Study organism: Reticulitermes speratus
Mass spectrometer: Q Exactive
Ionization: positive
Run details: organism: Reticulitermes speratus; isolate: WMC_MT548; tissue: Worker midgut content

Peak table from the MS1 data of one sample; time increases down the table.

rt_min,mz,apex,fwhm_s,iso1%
33.98,811.540,7.3e4,11,-
33.98,916.461,7.2e4,11,77
33.98,858.508,6.8e4,13,78
33.98,878.461,6.5e4,11,-
33.98,884.474,6.4e4,11,-
33.98,697.227,6.3e4,16,-
33.98,681.254,6.3e4,16,-
33.98,453.207,5.3e4,82,-
33.98,816.463,5.0e4,11,-
33.98,676.298,4.5e4,16,-
33.98,260.153,4.3e4,26,-
33.98,725.498,4.2e4,12,-
33.98,283.225,3.9e4,40,-
33.98,330.915,3.0e4,28,-
34.01,923.496,1.4e5,11,74
34.01,830.516,1.1e5,11,47
34.01,541.269,9.9e4,20,-
34.01,939.469,8.5e4,13,85
34.01,854.490,7.9e4,16,-
34.01,932.435,7.4e4,13,62
34.01,1155.267,6.2e4,9,-
34.01,433.214,5.7e4,16,-
34.01,714.589,5.0e4,13,-
34.01,512.331,5.0e4,32,-
34.01,550.629,4.9e4,9,-
34.01,916.570,4.8e4,20,-
34.01,339.131,4.7e4,13,-
34.01,702.537,4.7e4,18,-
34.01,846.461,4.1e4,16,-
34.01,279.151,2.9e4,22,-
34.01,916.419,2.7e4,11,-
34.01,452.322,2.7e4,52,-
34.01,489.398,2.5e4,17,-
34.01,337.196,2.5e4,36,-
34.05,355.106,1.1e5,107,-
34.05,911.564,7.6e4,20,-
34.05,775.255,5.9e4,9,190
34.05,265.138,5.6e4,66,-
34.05,384.347,5.6e4,78,-
34.05,796.586,4.4e4,17,-
34.05,369.125,3.5e4,11,-
34.05,345.131,3.5e4,66,-
34.09,711.542,1.2e5,17,49
34.09,927.535,6.5e4,9,-
34.09,754.591,5.1e4,13,-
34.09,539.164,4.6e4,80,-
34.09,281.247,2.9e4,32,-
34.12,766.582,3.8e4,8,-
34.12,343.284,3.6e4,57,-
34.12,687.202,3.2e4,13,-
34.12,295.150,2.5e4,48,-
34.12,373.963,2.5e4,21,-
34.16,484.452,1.3e5,11,33
34.16,810.524,1.2e5,41,52
34.16,776.544,7.8e4,34,-
34.16,726.544,7.1e4,11,-
34.16,532.509,3.4e4,8,-
34.16,242.925,3.3e4,32,-
34.16,238.064,2.9e4,64,-
34.16,236.113,2.3e4,15,-
34.19,674.513,4.4e4,11,-
34.19,872.545,3.8e4,13,-
34.19,305.215,2.7e4,21,-
34.19,476.307,2.7e4,30,-
34.22,609.507,7.8e4,11,-
34.22,576.463,5.5e4,31,-
34.22,597.392,4.0e4,8,-
34.22,731.490,3.8e4,21,-
34.22,558.429,3.6e4,8,-
34.22,236.908,3.1e4,32,-
34.26,709.504,1.3e5,27,48
34.26,726.589,9.1e4,13,45
34.26,715.513,4.5e4,23,-
34.26,385.220,3.5e4,25,-
34.26,335.033,2.7e4,32,-
34.26,706.575,2.5e4,11,-
34.26,320.207,2.5e4,15,-
34.26,238.015,2.4e4,60,-
34.29,708.578,1.7e5,21,62
34.29,748.571,1.5e5,11,41
34.29,764.546,1.0e5,9,39
34.29,414.173,5.0e4,43,-
34.29,740.464,3.3e4,34,-
34.33,551.407,5.0e4,15,-
34.33,472.436,3.7e4,21,-
34.33,359.994,2.4e4,23,-
34.37,573.900,1.1e5,45,-
34.37,909.525,8.6e4,13,70
34.37,882.608,7.9e4,10,-
34.37,832.584,4.7e4,12,-
34.37,701.560,4.3e4,23,-
34.37,380.017,3.4e4,25,-
34.37,269.063,3.2e4,34,-
34.37,355.069,3.0e4,8,-
34.37,304.193,2.7e4,27,-
34.40,766.538,1.1e5,15,-
34.40,767.544,8.8e4,10,-
34.40,893.550,8.0e4,13,53
34.40,220.934,5.4e4,47,-
34.40,447.396,3.0e4,23,-
34.40,318.153,3.0e4,62,-
34.40,274.274,3.0e4,64,-
34.40,227.201,2.9e4,23,-
34.40,388.342,2.8e4,32,-
34.40,262.165,2.7e4,25,-
34.40,251.164,2.6e4,19,-
34.40,356.279,2.5e4,15,-
34.40,304.304,2.3e4,19,-
34.44,756.553,1.5e5,17,45
34.44,772.528,1.2e5,12,42
34.44,768.495,9.1e4,15,54
34.44,227.070,6.3e4,84,-
34.44,287.074,3.7e4,34,-
34.44,224.956,3.2e4,30,-
34.44,349.997,3.1e4,27,-
34.44,761.221,2.9e4,23,-
34.44,251.185,2.6e4,32,-
34.44,853.518,2.6e4,13,-
34.44,457.272,2.5e4,30,-
34.44,322.868,2.4e4,27,-
34.44,348.071,2.4e4,27,-
34.44,422.103,2.3e4,19,-
34.47,752.521,1.3e5,17,58
34.47,700.528,6.5e4,13,-
34.47,320.869,4.9e4,50,-
34.47,311.930,4.7e4,77,-
34.47,790.477,3.1e4,9,-
34.47,228.979,2.6e4,32,-
34.47,684.541,2.6e4,17,-
34.47,251.037,2.4e4,19,-
34.47,302.934,2.4e4,27,-
34.50,606.486,1.3e5,15,37
34.50,505.381,8.8e4,11,-
34.50,550.520,7.0e4,13,-
34.50,288.922,4.4e4,50,-
34.50,343.173,3.8e4,60,-
34.50,520.509,3.1e4,10,-
34.50,336.008,2.8e4,30,-
34.50,226.159,2.5e4,27,-
34.50,274.939,2.4e4,15,-
34.54,590.512,1.1e5,13,-
34.54,609.507,1.0e5,14,41
34.54,604.552,8.3e4,22,-
34.54,304.230,6.6e4,30,-
34.54,766.581,6.4e4,11,-
34.54,436.342,4.4e4,50,-
34.54,768.589,4.1e4,11,-
34.54,329.121,3.9e4,48,-
34.58,625.480,1.1e5,14,-
34.58,295.004,6.0e4,36,-
34.66,556.494,1.7e5,16,57
34.66,932.735,1.4e5,11,54
34.66,925.517,1.4e5,9,-
34.66,401.262,9.1e4,18,74
34.66,561.449,8.8e4,16,-
34.66,517.426,7.3e4,23,-
34.66,533.842,6.8e4,30,-
34.70,856.501,1.6e5,13,45
34.70,876.556,1.4e5,11,-
34.70,821.540,1.3e5,9,-
34.70,371.101,1.2e5,16,-
34.70,746.568,1.1e5,13,42
34.70,773.080,1.1e5,9,-
34.70,896.512,1.1e5,16,-
34.70,719.571,1.0e5,13,-
34.70,446.291,8.5e4,23,-
34.70,697.228,8.0e4,20,-
34.70,916.546,7.7e4,18,-
34.70,808.563,7.5e4,9,-
34.70,696.550,7.2e4,27,-
34.70,815.560,6.6e4,13,-
34.70,817.398,6.6e4,20,-
34.70,220.880,6.3e4,11,-
34.70,512.330,5.9e4,20,-
34.70,822.041,5.4e4,11,-
34.70,251.201,5.4e4,35,-
34.70,284.295,5.3e4,28,-
34.70,531.441,5.2e4,16,-
34.70,829.521,5.2e4,23,-
34.70,371.316,5.0e4,27,-
34.70,249.185,4.9e4,25,-
34.70,429.799,4.4e4,11,-
34.70,653.416,4.3e4,28,-
34.70,520.333,4.2e4,80,-
34.70,260.194,3.9e4,73,-
34.73,813.551,1.7e5,9,-
34.73,912.525,1.4e5,16,37
34.73,918.499,1.1e5,9,-
34.73,987.548,1.1e5,9,-
34.73,902.520,9.1e4,18,-
34.73,241.204,9.1e4,16,-
34.73,393.066,8.7e4,46,-
34.73,269.211,8.5e4,27,-
34.73,225.102,7.7e4,18,-
34.73,728.604,6.2e4,16,-
34.73,830.526,6.0e4,13,-
34.73,918.542,5.8e4,16,-
34.73,357.300,5.5e4,16,-
34.73,220.885,5.2e4,11,-
34.73,297.082,5.0e4,23,-
